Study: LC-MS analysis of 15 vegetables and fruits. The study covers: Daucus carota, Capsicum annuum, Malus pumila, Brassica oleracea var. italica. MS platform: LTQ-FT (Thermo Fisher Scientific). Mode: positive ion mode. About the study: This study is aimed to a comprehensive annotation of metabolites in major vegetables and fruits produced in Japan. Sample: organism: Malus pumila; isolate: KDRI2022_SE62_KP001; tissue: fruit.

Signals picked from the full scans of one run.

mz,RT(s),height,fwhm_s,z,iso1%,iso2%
382.081,1091,2.3e4,54,-,-,-
235.081,1091,1.6e4,70,-,-,-
702.267,1094,2.3e4,70,-,-,-
707.223,1100,2.1e4,89,-,-,-
576.100,1116,1.9e4,47,-,-,-
325.213,1121,1.3e4,43,-,-,-
839.164,1124,2.5e4,108,-,-,-
751.769,1133,2.7e4,32,-,-,-
846.064,1136,2.3e4,22,-,-,-
237.096,1144,2.2e4,104,-,-,-
200.113,1147,1.3e4,50,-,-,-
576.101,1151,2.3e4,35,-,-,-
707.211,1166,1.7e4,42,-,-,-
193.070,1171,2.2e4,124,-,-,-
203.052,1171,1.0e4,46,-,-,-
558.087,1193,3.5e4,22,-,-,-
388.179,1197,1.8e4,79,-,-,-
1120.620,1205,2.1e4,33,-,-,-
172.169,1211,1.6e4,83,-,-,-
535.346,1217,1.8e4,55,-,-,-
427.014,1234,2.8e4,23,-,-,-
230.990,1234,2.3e4,16,-,-,-
751.775,1234,2.2e4,96,-,-,-
205.090,1234,1.4e4,68,-,-,-
470.144,1242,2.7e4,19,-,-,-
846.072,1249,1.8e4,47,-,-,-
237.097,1249,1.0e4,29,-,-,-
207.158,1257,1.0e4,32,-,-,-
535.345,1261,1.0e4,42,-,-,-
325.209,1265,1.5e4,62,-,-,-
361.155,1265,8.7e3,25,-,-,-
959.678,1275,2.3e4,153,-,-,-
962.244,1300,2.6e4,84,-,-,-
219.026,1311,1.3e4,68,-,-,-
576.099,1325,1.2e4,66,-,-,-
385.091,1337,2.5e4,132,-,-,-
361.153,1345,1.2e4,72,-,-,-
748.643,1349,2.8e4,68,-,-,-
562.953,1353,1.7e4,33,-,-,-
751.768,1353,1.7e4,25,-,-,-
